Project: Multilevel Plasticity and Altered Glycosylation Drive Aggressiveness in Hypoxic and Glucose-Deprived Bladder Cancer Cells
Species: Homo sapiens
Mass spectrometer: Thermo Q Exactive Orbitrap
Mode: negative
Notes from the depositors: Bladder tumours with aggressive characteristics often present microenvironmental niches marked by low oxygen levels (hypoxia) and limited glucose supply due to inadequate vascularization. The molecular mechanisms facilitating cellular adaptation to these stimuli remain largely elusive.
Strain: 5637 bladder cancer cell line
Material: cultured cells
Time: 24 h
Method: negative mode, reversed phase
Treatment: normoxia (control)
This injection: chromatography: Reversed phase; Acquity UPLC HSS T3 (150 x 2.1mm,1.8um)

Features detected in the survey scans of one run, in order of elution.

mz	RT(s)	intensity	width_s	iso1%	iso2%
353.8710	406	7.0e4	32	-	-
370.9922	406	5.6e4	13	-	-
305.0788	407	2.1e5	7	-	-
286.9770	407	1.9e5	12	-	-
214.8998	407	1.1e5	17	-	-
149.8867	407	8.4e4	141	-	-
467.8357	407	8.1e4	40	-	-
176.8259	407	6.6e4	11	-	-
544.3087	407	6.5e4	7	-	-
329.8455	407	6.0e4	28	-	-
174.8940	407	5.6e4	26	-	-
309.8613	408	1.5e5	165	-	-
376.8140	408	6.7e4	32	-	-
226.9704	410	1.2e5	191	-	-
317.0700	410	7.1e4	9	-	-
443.2777	411	2.9e5	7	-	-
187.8732	411	1.5e5	75	-	-
440.8169	411	9.2e4	55	-	-
163.8723	411	7.6e4	32	-	-
384.8478	411	6.5e4	32	-	-
456.7890	411	6.2e4	16	-	-
360.9710	411	6.1e4	15	-	-
375.8168	411	5.9e4	20	-	-
174.9425	412	2.9e5	58	-	-
360.8413	412	8.1e4	50	-	-
188.9716	412	7.6e4	160	-	-
308.8861	412	6.6e4	12	-	-
300.8304	412	6.1e4	32	-	-
374.9860	412	5.0e4	18	-	-
450.2642	414	2.4e5	9	-	-
351.1859	414	9.5e4	22	-	-
214.8910	414	8.6e4	48	-	-
223.0287	414	5.4e4	11	-	-
247.8728	415	2.3e5	229	-	-
176.9603	415	1.9e5	101	-	-
372.9024	415	1.8e5	113	-	-
226.9448	415	9.4e4	115	-	-
101.0598	415	8.9e4	156	-	-
313.2394	415	8.6e4	7	-	-
334.8659	415	6.2e4	42	-	-
75.0076	415	6.2e4	26	-	-
171.0196	415	5.7e4	12	-	-
362.8748	415	5.7e4	32	-	-
231.0353	415	5.6e4	17	-	-
227.0829	416	1.4e5	13	-	-
408.2532	416	9.6e4	5	-	-
249.8698	416	8.9e4	136	-	-
160.9822	416	5.4e4	16	-	-
192.9587	418	3.8e5	310	-	-
217.0984	418	2.4e5	9	-	-
152.9024	418	2.2e5	205	-	-
174.9493	418	1.1e5	16	-	-
276.8975	418	6.3e4	22	-	-
310.9033	418	6.0e4	12	-	-
174.9685	419	2.7e5	17	-	-
294.8866	419	2.6e5	181	-	-
187.8750	419	2.2e5	18	-	-
214.8965	419	1.7e5	12	-	-
189.8726	419	1.4e5	25	-	-
176.9518	419	1.2e5	374	-	-
225.1499	419	1.1e5	24	-	-
146.9752	419	1.0e5	22	-	-
112.9916	419	9.0e4	15	-	-
162.8504	419	8.6e4	15	-	-
438.8578	419	7.6e4	41	-	-
216.8948	419	6.1e4	8	-	-
191.9612	419	5.4e4	12	-	-
255.2336	420	5.5e5	9	-	-
444.3346	420	3.1e5	8	-	-
174.9481	420	1.4e5	73	-	-
187.8525	420	1.2e5	93	-	-
221.8427	420	1.1e5	184	-	-
144.1024	420	1.1e5	5	-	-
188.0927	420	9.5e4	5	-	-
296.8835	420	8.9e4	105	-	-
208.8720	420	8.6e4	122	-	-
189.8491	420	7.8e4	75	-	-
190.9432	420	7.5e4	15	-	-
146.9482	420	7.2e4	22	-	-
214.8619	422	1.6e5	86	-	-
189.8430	422	1.6e5	40	-	-
326.8518	422	8.1e4	93	-	-
267.8751	422	6.6e4	15	-	-
387.8781	422	6.6e4	99	-	-
240.8558	422	5.2e4	12	-	-
459.2041	423	6.0e5	9	26	-
187.8467	423	2.4e5	36	-	-
187.8770	423	2.0e5	9	-	-
134.8744	423	1.1e5	240	-	-
171.8882	423	7.2e4	141	-	-
292.8977	423	7.2e4	15	-	-
227.2019	423	7.2e4	25	-	-
378.8462	423	6.9e4	37	-	-
221.0820	423	6.6e4	16	-	-
191.8426	423	6.6e4	70	-	-
199.1338	423	5.0e4	16	-	-
208.0980	424	6.2e5	8	-	-
154.8978	424	1.5e5	216	-	-
146.9553	424	1.2e5	37	-	-
338.8956	424	1.1e5	110	-	-
187.8696	424	1.0e5	40	-	-
112.9780	424	9.8e4	32	-	-
183.0036	424	9.7e4	55	-	-
160.8303	424	9.6e4	32	-	-
146.9279	424	8.6e4	83	-	-
257.2129	424	8.1e4	24	-	-
182.9745	424	7.8e4	18	-	-
356.9253	424	7.0e4	106	-	-
456.7891	424	5.7e4	5	-	-
321.9055	425	5.0e5	181	-	-
174.9700	425	2.3e5	9	-	-
259.9343	425	2.3e5	196	-	-
174.9468	425	1.9e5	49	-	-
219.1756	425	1.7e5	455	-	-
136.9316	425	1.5e5	184	-	-
555.3069	425	1.4e5	8	-	-
214.8994	425	1.4e5	8	-	-
189.8740	425	1.2e5	8	-	-
214.8651	425	1.2e5	12	-	-
189.8460	425	1.0e5	15	-	-
528.2880	425	1.0e5	13	-	-
146.9762	425	9.6e4	8	-	-
142.8679	425	8.5e4	143	-	-
159.0658	425	8.0e4	217	-	-
454.8222	425	7.8e4	40	-	-
308.9080	425	7.5e4	154	-	-
146.0241	425	6.4e4	57	-	-
187.9293	425	5.5e4	46	-	-
212.8645	427	3.9e5	154	-	-
176.9615	427	2.1e5	26	-	-
160.8533	427	8.6e4	15	-	-
272.9599	427	6.6e4	25	-	-
322.8898	427	6.3e4	11	-	-
128.0345	427	6.2e4	11	-	-
205.1598	427	5.8e4	12	-	-
118.9260	427	5.4e4	13	-	-
315.8050	427	5.3e4	11	-	-
120.8980	427	4.8e4	7	-	-
278.9082	428	9.6e4	118	-	-
277.9154	428	5.0e4	7	-	-
118.9654	429	1.1e5	361	-	-
305.9184	429	1.0e5	160	-	-
451.8632	429	5.8e4	18	-	-
224.9206	429	5.3e4	15	-	-
500.2800	431	3.2e5	7	-	-
239.9142	431	1.6e5	192	-	-
186.8731	431	4.7e4	7	-	-
197.8522	432	5.5e5	326	-	-
243.1971	432	2.9e5	7	-	-
526.3167	432	1.6e5	7	-	-
222.8506	432	1.5e5	161	-	-
337.8925	432	6.0e4	15	-	-
259.8168	432	5.9e4	11	-	-
406.9504	432	5.7e4	32	-	-
310.9031	432	4.9e4	9	-	-
181.9172	433	5.4e5	197	-	-
208.9610	433	2.2e5	195	-	-
588.3328	433	1.9e5	7	-	-
281.2494	433	1.8e5	8	-	-
285.2080	433	1.2e5	7	-	-
470.3501	433	1.1e5	7	-	-
215.1653	433	9.6e4	5	-	-
192.9495	433	9.1e4	184	-	-
137.0349	433	6.1e4	101	-	-
174.8941	433	5.5e4	13	-	-
211.1341	433	5.3e4	8	-	-
129.0185	433	4.9e4	11	-	-
293.1767	435	6.9e4	29	-	-
180.8618	435	6.2e4	26	-	-
241.2177	435	5.8e4	9	-	-
187.1338	435	5.5e4	8	-	-
146.9229	435	5.0e4	11	-	-
209.8706	435	4.7e4	7	-	-
156.8949	436	1.2e5	191	-	-
146.9442	436	6.2e4	9	-	-
173.9572	436	5.9e4	18	-	-
267.8752	436	5.5e4	21	-	-
393.2509	437	6.7e5	7	21	-
140.9854	437	4.4e5	470	-	-
175.8732	437	6.9e4	16	-	-
194.9563	437	5.6e4	8	-	-
193.9593	437	4.6e4	12	-	-
293.1404	439	2.9e5	9	-	-
277.1816	439	1.8e5	5	-	-
344.9579	439	7.1e4	173	-	-
180.9127	439	4.9e4	16	-	-
476.2798	440	1.7e5	7	-	-
315.2550	441	9.7e4	5	-	-
422.2691	441	7.6e4	13	-	-
227.2019	441	6.1e4	56	-	-
165.8362	441	5.2e4	8	-	-
313.0796	443	6.6e5	7	-	-
317.0700	443	3.9e5	7	-	-
612.3329	443	3.7e5	9	36	-
220.8535	443	2.2e5	210	-	-
318.0880	443	1.8e5	7	-	-
431.0565	443	1.7e5	7	-	-
316.0733	443	1.7e5	7	-	-
324.0316	443	1.6e5	5	-	-
285.1202	443	1.4e5	5	-	-
279.1609	443	1.3e5	7	-	-
315.0758	443	1.1e5	5	-	-
447.0286	443	1.0e5	7	-	-
233.8086	443	6.0e4	45	-	-
229.1448	444	4.7e5	7	-	-
588.3327	444	4.6e5	8	29	-
564.3327	444	3.8e5	8	29	-
286.9770	444	2.3e5	13	-	-
174.9480	444	1.2e5	65	-	-
535.3535	445	1.0e5	8	-	-
237.1172	445	8.5e4	8	-	-
157.0234	445	6.2e4	180	-	-
214.8711	445	5.4e4	28	-	-
199.1703	445	5.1e4	12	-	-
510.3217	447	2.5e5	9	-	-
174.8286	447	2.1e5	119	-	-
187.8731	447	1.1e5	8	-	-
174.9667	447	9.9e4	12	-	-
389.8927	447	7.3e4	114	-	-
189.8703	447	6.2e4	11	-	-
392.9351	447	5.5e4	20	-	-
147.9620	447	5.4e4	15	-	-
263.8774	447	5.1e4	12	-	-
374.9862	447	4.6e4	15	-	-
311.2239	448	1.5e5	7	-	-
405.8652	448	4.8e4	20	-	-
290.9349	449	1.0e5	155	-	-
214.8626	449	7.7e4	17	-	-
452.2798	451	2.7e5	7	-	-
316.0185	451	6.4e4	8	-	-
171.8339	451	6.0e4	38	-	-
195.8740	451	5.5e4	11	-	-
168.8358	452	6.0e5	142	-	-
199.8496	452	5.3e5	206	-	-
164.8739	452	7.8e4	87	-	-
176.8258	452	7.3e4	101	-	-
370.9922	452	5.4e4	41	-	-
173.8310	452	5.1e4	11	-	-
146.9712	452	5.1e4	22	-	-
313.2395	452	5.0e4	12	-	-
138.8594	453	1.3e5	212	-	-
187.8540	453	1.2e5	32	-	-
235.9729	453	7.7e4	126	-	-
272.9600	453	6.3e4	40	-	-
157.0112	453	5.0e4	15	-	-
552.3325	455	2.4e5	8	-	-
174.9686	455	1.8e5	17	-	-
530.3036	455	1.8e5	7	-	-
174.9494	455	1.2e5	21	-	-
189.8723	455	8.9e4	17	-	-
112.9908	455	8.7e4	18	-	-
160.8531	455	8.5e4	12	-	-
214.8977	455	8.5e4	20	-	-
119.9143	455	5.4e4	13	-	-
334.8660	455	5.2e4	8	-	-
129.0185	455	4.7e4	11	-	-
557.3227	456	2.0e5	7	-	-
187.8751	456	1.5e5	17	-	-
146.9749	456	9.4e4	17	-	-
178.8428	457	4.6e5	193	-	-
526.2956	457	4.4e5	7	-	-
323.2237	457	2.2e5	8	-	-
320.9031	457	4.6e4	16	-	-
174.9418	459	1.9e5	7	-	-
187.8478	459	1.7e5	7	-	-
452.3157	459	1.6e5	9	-	-
182.9750	459	1.1e5	17	-	-
189.8427	459	1.1e5	20	-	-
112.9779	459	1.0e5	17	-	-
146.9550	459	1.0e5	17	-	-
788.5479	459	9.5e4	215	47	-
160.8302	459	9.3e4	17	-	-
193.8393	459	8.1e4	106	-	-
194.9564	459	5.5e4	71	-	-
190.8584	460	2.8e5	244	-	-
311.8587	460	5.9e4	12	-	-
185.8452	461	6.1e5	110	-	-
614.3485	461	1.9e5	5	-	-
75.0076	461	5.5e4	91	-	-
128.0345	461	4.9e4	8	-	-
271.2287	462	5.1e5	20	17	-
311.8770	462	9.7e4	114	-	-
182.9959	462	6.5e4	68	-	-
192.9287	462	5.8e4	97	-	-
137.0098	462	5.8e4	17	-	-
297.8390	462	4.9e4	8	-	-
245.9848	464	5.0e5	109	-	-
172.8297	464	4.7e5	135	-	-
263.1660	464	1.4e5	5	-	-
167.9366	464	5.6e4	11	-	-
438.8579	464	5.3e4	25	-	-
360.8414	464	5.2e4	13	-	-
241.1814	465	1.2e5	13	-	-
338.9198	465	1.2e5	184	-	-
180.8617	465	4.7e4	8	-	-
502.2953	466	1.3e5	7	-	-
181.8528	466	6.3e4	50	-	-
310.9031	466	5.4e4	24	-	-
124.8849	466	4.8e4	12	-	-
166.8327	468	2.3e5	107	-	-
241.2177	468	6.4e4	45	-	-
280.9056	468	5.6e4	42	-	-
158.8462	469	4.4e5	109	-	-
182.8369	469	6.9e4	98	-	-
530.3036	470	6.6e5	8	30	33
176.8430	470	5.8e5	192	-	-
670.2911	470	3.7e5	7	-	-
608.3204	470	2.3e5	7	-	-
480.3113	470	1.8e5	8	-	-
590.3484	470	1.6e5	9	-	-
180.9232	470	1.0e5	94	-	-
148.9695	470	1.0e5	108	-	-
686.2648	470	8.4e4	5	-	-
685.2666	470	8.3e4	5	-	-
240.8558	470	6.6e4	45	-	-
180.9730	470	5.3e4	7	-	-
173.9572	470	5.0e4	69	-	-
226.9093	472	8.2e4	97	-	-
103.0391	472	7.5e4	218	-	-
374.9863	472	5.3e4	12	-	-
222.9137	472	4.8e4	9	-	-
178.8399	473	2.5e5	181	-	-
255.1972	473	8.6e4	48	-	-
257.2129	473	8.0e4	20	-	-
114.0011	473	6.5e4	162	-	-
315.8343	474	9.5e4	106	-	-
165.8361	474	5.3e4	52	-	-
94.9797	474	4.9e4	9	-	-
451.8635	474	4.6e4	13	-	-
200.9047	476	5.7e4	79	-	-
583.3386	477	3.1e5	7	-	-
556.3194	477	2.1e5	7	-	-
246.8870	477	1.3e5	190	-	-
696.3070	477	1.2e5	7	-	-
165.9394	477	1.2e5	211	-	-
187.8424	477	1.1e5	99	-	-
634.3364	477	9.0e4	5	-	-
293.1803	477	5.8e4	7	-	-
146.9229	477	5.4e4	57	-	-
274.9100	477	5.4e4	16	-	-
231.0353	477	5.0e4	34	-	-
775.6004	477	4.6e4	13	-	-
502.8607	477	4.6e4	9	-	-
747.5689	478	3.3e5	127	43	-
295.2287	478	3.2e5	7	-	-
219.8456	478	1.6e5	181	-	-
743.5459	478	1.5e5	94	-	-
748.5303	478	1.4e5	104	-	-
265.8517	478	1.0e5	235	-	-
717.5299	478	9.3e4	119	-	-
317.8314	478	7.8e4	86	-	-
746.5157	478	6.8e4	69	-	-
162.8317	478	5.1e4	38	-	-
226.9976	478	4.9e4	21	-	-
764.5558	478	4.6e4	11	-	-
193.9594	478	4.5e4	25	-	-
749.5842	480	3.5e5	155	-	-
714.5108	480	9.2e4	132	-	-
249.9054	480	4.6e4	11	-	-
451.1526	481	3.5e5	11	25	-
163.8390	481	1.8e5	111	-	-
174.9635	481	9.0e4	16	-	-
173.8311	481	5.8e4	26	-	-
478.3314	482	3.6e5	16	30	-
495.3217	482	4.8e4	7	-	-
161.8418	484	2.9e5	94	-	-
146.9703	484	6.1e4	70	-	-
311.2239	484	5.8e4	11	-	-
104.9529	484	5.6e4	24	-	-
829.5821	484	4.9e4	20	-	-
269.2131	485	6.1e5	13	19	-
243.1606	485	1.4e5	8	-	-
221.1549	485	1.1e5	5	-	-
502.2957	485	1.1e5	5	-	-
315.1136	486	1.8e5	5	-	-
185.1545	486	1.5e5	12	-	-
608.2539	486	1.1e5	7	-	-
546.2834	486	8.7e4	7	-	-
180.8400	488	3.2e5	205	-	-
566.2433	488	2.1e5	7	-	-
169.8736	488	1.8e5	102	-	-
182.9798	488	9.4e4	64	-	-
243.9563	488	4.8e4	16	-	-
271.2287	489	5.9e5	7	-	-
243.1971	489	1.9e5	8	-	-
750.5864	489	1.7e5	150	-	-
504.2726	489	1.4e5	5	-	-
174.9493	489	8.4e4	13	-	-
129.9750	490	3.7e5	344	-	-
171.8707	490	1.3e5	105	-	-
506.3259	490	1.3e5	7	-	-
127.8804	490	9.7e4	101	-	-
556.3193	492	5.6e5	8	32	31
343.2289	492	3.1e5	7	-	-
696.3068	492	2.3e5	8	31	-
634.3360	492	2.0e5	8	-	-
713.2981	492	5.3e4	5	-	-
296.9824	493	2.0e5	101	-	-
543.3435	493	1.0e5	7	-	-
267.1974	493	6.2e4	20	-	-
